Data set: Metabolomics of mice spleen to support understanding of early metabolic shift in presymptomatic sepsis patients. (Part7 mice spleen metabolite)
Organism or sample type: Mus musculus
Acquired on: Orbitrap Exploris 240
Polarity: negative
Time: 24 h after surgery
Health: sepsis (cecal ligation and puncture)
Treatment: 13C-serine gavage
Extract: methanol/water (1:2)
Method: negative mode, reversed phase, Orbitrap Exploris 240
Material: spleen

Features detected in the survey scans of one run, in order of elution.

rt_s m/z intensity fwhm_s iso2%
433 155.874 1.6e5 23 -
433 201.889 1.3e5 19 -
433 183.848 1.2e5 19 -
433 149.887 1.2e5 21 -
433 185.845 1.1e5 15 -
433 205.840 1.1e5 16 -
433 224.895 1.0e5 19 -
433 207.837 1.0e5 17 -
434 211.098 2.0e5 3 -
434 183.005 1.8e5 3 -
434 193.877 1.3e5 23 -
434 169.925 8.7e4 19 -
435 102.949 3.0e5 17 -
435 157.872 1.1e5 19 -
435 148.879 8.7e4 17 -
435 153.900 7.2e4 27 -
435 249.032 8.3e4 3 -
435 390.240 7.2e4 3 -
436 301.932 2.4e5 3 -
436 725.407 1.2e5 3 -
436 289.906 1.1e5 3 -
436 281.010 9.9e4 3 -
436 142.914 9.7e4 18 -
436 322.941 9.6e4 3 -
436 247.963 7.9e4 3 -
436 291.903 7.2e4 3 -
436 307.968 6.8e4 3 -
437 329.927 2.7e5 3 41
437 482.056 1.3e5 2 -
437 332.020 1.1e5 3 -
437 125.097 1.0e5 3 -
437 321.991 7.4e4 3 -
437 299.096 6.2e4 3 -
437 339.956 5.6e5 3 10
437 223.028 4.1e5 3 -
437 241.039 1.5e5 3 -
437 571.297 7.6e4 3 -
438 287.107 1.1e5 3 -
438 405.925 9.6e4 3 -
439 348.051 1.9e5 3 -
439 338.023 1.5e5 3 -
439 362.031 7.5e4 3 -
440 402.261 5.2e5 3 -
440 356.255 4.9e5 3 -
440 392.232 4.4e5 3 29
440 470.249 3.7e5 3 -
440 419.251 1.4e5 3 -
441 145.087 6.6e4 3 -
441 130.944 2.3e5 30 -
441 214.145 1.8e5 2 -
441 332.183 9.8e4 3 -
441 400.170 6.1e4 3 -
442 415.954 2.9e5 3 12
443 298.214 4.5e5 3 -
443 334.191 4.3e5 3 32
443 253.192 3.0e5 3 -
443 357.197 1.3e5 3 -
443 236.096 2.8e5 3 -
443 255.062 9.9e4 3 -
443 384.861 7.3e4 57 -
444 385.961 3.7e5 3 -
444 102.949 3.3e5 6 -
444 241.039 1.8e5 3 -
444 757.381 1.4e5 3 -
444 375.933 1.3e5 3 -
444 74.605 1.3e5 3 -
444 771.360 1.2e5 2 -
444 224.028 7.2e4 3 -
444 203.087 7.0e4 3 -
444 102.934 7.0e4 10 -
444 554.720 6.8e4 19 -
445 287.198 2.1e5 3 -
445 185.082 1.1e5 4 -
445 203.082 7.7e4 4 -
445 514.307 1.8e5 3 -
445 210.077 7.3e4 3 -
446 309.101 4.5e5 3 -
447 415.954 3.1e5 3 -
447 300.026 3.0e5 4 -
447 431.030 2.7e5 3 19
447 301.023 1.9e5 3 -
447 353.014 1.0e5 3 -
447 405.925 7.4e4 3 -
448 102.949 2.9e5 3 -
449 165.979 2.2e5 3 -
450 201.113 3.7e5 3 -
450 951.164 8.2e4 3 -
450 935.494 6.6e4 3 -
451 241.039 1.3e5 3 -
451 385.962 9.7e4 3 -
452 185.118 8.6e4 3 -
453 188.951 8.2e4 4 -
453 228.160 2.5e5 3 -
453 294.065 6.7e4 3 -
454 417.213 7.5e4 3 -
455 250.976 2.4e5 3 -
455 134.987 1.4e5 3 -
455 345.155 9.3e4 3 -
455 152.035 8.1e4 3 -
455 287.150 7.7e4 3 -
458 309.102 3.5e5 3 -
458 221.082 7.1e4 5 -
459 631.404 5.7e5 3 -
459 614.414 5.0e5 3 -
459 604.385 4.6e5 3 -
459 568.408 4.4e5 3 -
459 627.392 3.3e5 3 -
459 606.382 1.4e5 2 -
461 215.129 3.3e5 3 -
461 299.198 2.9e5 3 -
461 431.229 1.9e5 3 -
461 413.191 9.3e4 3 -
461 329.085 1.8e5 3 -
461 373.045 1.2e5 6 -
461 505.049 7.5e4 7 -
463 387.099 1.9e5 3 -
463 199.134 1.4e5 3 -
463 433.104 7.4e4 3 -
463 173.118 7.2e4 3 -
463 377.070 6.1e4 3 -
464 281.027 1.6e5 3 -
464 405.943 1.2e5 4 -
464 298.047 1.1e5 3 -
464 489.973 9.2e4 7 -
464 315.058 8.8e4 3 -
464 299.044 8.0e4 4 -
464 429.051 7.6e4 3 -
464 223.028 7.5e4 3 -
464 426.952 7.5e4 3 -
464 411.980 7.0e4 4 -
464 404.946 6.8e4 4 -
465 133.907 8.5e4 9 -
465 102.934 7.8e4 21 -
465 416.207 9.9e4 3 -
465 348.220 6.4e4 2 -
467 253.145 1.3e5 3 -
467 459.980 1.5e5 3 -
469 133.906 9.2e4 4 -
469 451.970 3.6e5 3 -
469 371.958 2.6e5 3 -
469 363.925 2.3e5 3 -
469 355.029 2.0e5 3 -
469 370.003 1.9e5 3 -
469 365.922 1.7e5 3 -
469 447.980 1.6e5 2 -
469 484.915 1.5e5 3 -
469 386.931 1.4e5 2 -
469 400.972 1.3e5 4 -
469 321.982 1.1e5 3 -
469 377.947 1.0e5 3 -
469 223.028 7.7e4 3 -
470 427.989 1.7e5 3 -
470 316.948 1.1e5 79 -
470 239.060 9.0e4 3 -
470 530.866 6.2e4 33 -
471 229.145 9.7e4 3 -
471 121.905 6.7e4 5 -
473 542.822 9.1e4 75 -
474 315.182 1.1e5 3 -
475 488.238 4.2e5 3 -
475 420.251 1.3e5 3 -
475 459.980 1.0e5 3 -
475 437.241 7.6e4 3 -
475 316.875 7.4e4 80 -
475 443.949 2.2e5 3 -
475 540.822 2.2e5 86 -
475 433.920 7.5e4 3 -
476 686.752 8.5e4 24 -
477 146.966 7.8e4 51 -
477 102.934 7.1e4 14 -
478 428.070 2.2e5 3 -
478 438.098 2.1e5 3 -
478 407.169 9.4e4 2 -
478 239.067 8.6e4 4 -
478 223.134 7.5e4 3 -
478 418.041 8.7e4 3 -
478 180.067 8.6e4 3 -
480 219.951 7.5e4 16 -
480 412.192 9.2e4 22 -
480 241.914 7.7e4 4 -
481 239.129 2.7e5 3 -
481 195.139 8.3e4 3 -
481 102.934 7.9e4 20 -
482 326.903 4.0e5 91 -
482 331.249 2.6e5 3 -
482 473.996 1.3e5 8 -
482 429.988 3.2e5 3 -
482 194.082 8.9e4 3 -
483 419.959 2.4e5 3 -
483 243.160 1.5e5 3 -
484 133.907 1.2e5 15 -
485 682.150 2.2e5 3 -
485 658.173 1.9e5 3 -
485 646.189 1.7e5 3 -
485 435.206 1.5e5 3 -
485 73.353 9.4e4 3 -
485 805.090 6.2e4 3 -
486 760.094 1.1e5 3 -
486 750.137 1.1e5 3 -
486 421.227 1.1e5 7 -
